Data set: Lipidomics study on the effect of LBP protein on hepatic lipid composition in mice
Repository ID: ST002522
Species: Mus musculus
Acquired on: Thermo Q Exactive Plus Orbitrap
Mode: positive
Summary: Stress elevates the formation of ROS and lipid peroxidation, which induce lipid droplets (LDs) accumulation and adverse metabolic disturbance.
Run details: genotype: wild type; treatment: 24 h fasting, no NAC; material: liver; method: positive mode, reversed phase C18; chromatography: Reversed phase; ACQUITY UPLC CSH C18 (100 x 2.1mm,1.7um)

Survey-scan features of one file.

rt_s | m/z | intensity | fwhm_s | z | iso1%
1095 | 1123.0141 | 2.2e6 | 4 | - | -
1095 | 266.7341 | 7.7e5 | 7 | - | -
1095 | 1163.0451 | 7.0e5 | 4 | 1 | 90
1095 | 266.9849 | 5.9e5 | 7 | - | -
1095 | 1176.0685 | 5.1e5 | 5 | - | -
1095 | 766.5785 | 5.1e5 | 65 | - | -
1096 | 1125.0507 | 8.7e6 | 4 | 1 | 75
1096 | 946.8766 | 5.1e6 | 143 | 1 | 69
1096 | 1314.2192 | 4.2e6 | 5 | - | -
1096 | 1209.1422 | 1.1e6 | 4 | - | -
1096 | 945.8653 | 1.1e6 | 99 | - | -
1096 | 1073.0182 | 1.1e6 | 9 | 1 | 48
1096 | 332.8193 | 8.8e5 | 5 | - | -
1096 | 971.8797 | 6.8e5 | 27 | - | -
1098 | 1099.0344 | 4.0e6 | 7 | 1 | 92
1098 | 1179.0741 | 2.6e6 | 7 | 1 | 80
1098 | 1166.0641 | 1.1e6 | 15 | - | -
1098 | 301.2242 | 9.9e5 | 25 | - | -
1098 | 1077.9561 | 6.1e5 | 7 | - | -
1099 | 1080.9655 | 9.8e5 | 13 | - | -
1100 | 1113.0498 | 9.2e5 | 5 | 1 | 111
1100 | 823.7567 | 7.0e5 | 163 | - | -
1100 | 1557.4010 | 4.8e5 | 5 | - | -
1102 | 768.5523 | 1.9e6 | 16 | 1 | 47
1102 | 942.8470 | 1.2e6 | 112 | - | -
1102 | 1140.0697 | 1.2e6 | 4 | - | -
1102 | 792.5519 | 7.8e5 | 47 | - | -
1102 | 918.7523 | 6.3e5 | 58 | - | -
1103 | 1397.2925 | 1.3e6 | 4 | - | -
1103 | 787.6015 | 7.8e5 | 11 | 1 | 53
1103 | 877.7231 | 7.1e5 | 37 | - | -
1103 | 1120.9959 | 5.2e5 | 16 | - | -
1103 | 339.2884 | 5.1e5 | 125 | - | -
1104 | 1094.9826 | 8.4e6 | 6 | 1 | 86
1104 | 1179.0794 | 4.8e6 | 4 | 1 | 78
1104 | 1127.0654 | 4.4e6 | 6 | 1 | 77
1104 | 1101.0488 | 2.3e6 | 6 | 1 | 62
1104 | 1165.0601 | 1.7e6 | 15 | - | -
1104 | 1167.0698 | 5.5e5 | 13 | - | -
1106 | 1153.0824 | 4.3e6 | 5 | 1 | 90
1106 | 974.9084 | 6.1e5 | 88 | - | -
1107 | 916.8310 | 7.9e5 | 148 | - | -
1108 | 1141.0799 | 6.7e5 | 8 | - | -
1110 | 878.9157 | 7.9e5 | 11 | - | -
1110 | 1168.1006 | 5.3e5 | 4 | 1 | 60
1111 | 638.5714 | 1.1e6 | 123 | - | -
1113 | 1155.0975 | 2.6e6 | 4 | 1 | 77
1113 | 1129.0812 | 1.2e6 | 7 | - | -
1113 | 1610.4742 | 5.7e5 | 8 | - | -
1114 | 1467.3718 | 1.1e7 | 4 | 1 | 117
1114 | 1181.1124 | 2.2e6 | 6 | 1 | 77
1114 | 864.7999 | 1.6e6 | 170 | - | -
1114 | 1207.1252 | 1.1e6 | 6 | 1 | 87
1114 | 391.2832 | 9.3e5 | 180 | - | -
1114 | 863.7890 | 8.0e5 | 181 | - | -
1114 | 866.8109 | 5.1e5 | 131 | - | -
1114 | 1322.1782 | 5.0e5 | 8 | - | -
1118 | 865.8041 | 9.0e5 | 170 | - | -
1119 | 1541.4074 | 7.4e5 | 5 | 1 | 93
1121 | 1157.1146 | 6.2e5 | 7 | - | -
1122 | 1209.1445 | 1.2e6 | 5 | - | -
1122 | 1183.1271 | 9.8e5 | 7 | 1 | 92
1122 | 256.2628 | 6.1e5 | 178 | 1 | 23
1123 | 1535.4336 | 1.7e6 | 5 | 1 | 132
1125 | 1413.2869 | 5.9e5 | 5 | - | -
1129 | 1389.2878 | 2.8e6 | 5 | 1 | 106
1129 | 1507.3567 | 1.0e6 | 4 | 1 | 33
1129 | 1609.4714 | 6.4e5 | 7 | - | -
1129 | 1211.1595 | 5.2e5 | 5 | - | -
1131 | 1456.3387 | 9.3e5 | 5 | - | -
1133 | 1481.3509 | 1.5e6 | 8 | 1 | 122
1133 | 637.5586 | 1.0e6 | 111 | - | -
1134 | 876.8792 | 6.9e5 | 27 | - | -
1134 | 879.8976 | 6.2e5 | 19 | - | -
1135 | 1547.3972 | 2.2e6 | 4 | 1 | 112
1135 | 1391.3030 | 1.1e6 | 5 | 1 | 114
1135 | 279.2311 | 5.0e5 | 201 | - | -
1137 | 1365.2868 | 1.2e6 | 7 | - | -
1138 | 1573.4132 | 3.1e6 | 5 | 1 | 133
1138 | 1432.3385 | 8.7e5 | 5 | - | -
1141 | 1523.3964 | 2.3e6 | 8 | 1 | 124
1142 | 1549.4117 | 5.2e6 | 5 | 1 | 122
1142 | 282.2784 | 1.2e6 | 210 | 1 | 25
1145 | 1459.3655 | 5.4e6 | 5 | 1 | 106
1145 | 1615.4605 | 1.8e6 | 5 | 1 | 113
1146 | 1433.3506 | 6.6e6 | 5 | 1 | 121
1146 | 1641.4764 | 2.9e6 | 4 | 1 | 137
1146 | 1499.3972 | 2.4e6 | 5 | 1 | 122
1146 | 1553.4321 | 1.1e6 | 8 | 1 | 100
1146 | 453.2276 | 8.8e5 | 123 | 1 | 27
1148 | 639.5747 | 6.0e5 | 119 | - | -
1149 | 1591.4610 | 1.9e6 | 7 | 1 | 115
1152 | 1617.4763 | 3.9e6 | 5 | 1 | 114
1153 | 492.4036 | 5.2e5 | 100 | 1 | 40
1156 | 1567.4598 | 1.5e6 | 6 | 1 | 130
1156 | 1621.4947 | 9.8e5 | 6 | 1 | 64
1156 | 239.2243 | 7.2e5 | 95 | 1 | 23
1156 | 1709.5378 | 6.1e5 | 4 | 1 | 127
1156 | 439.2121 | 5.7e5 | 109 | - | -
1161 | 1685.5379 | 7.6e5 | 5 | 1 | 129
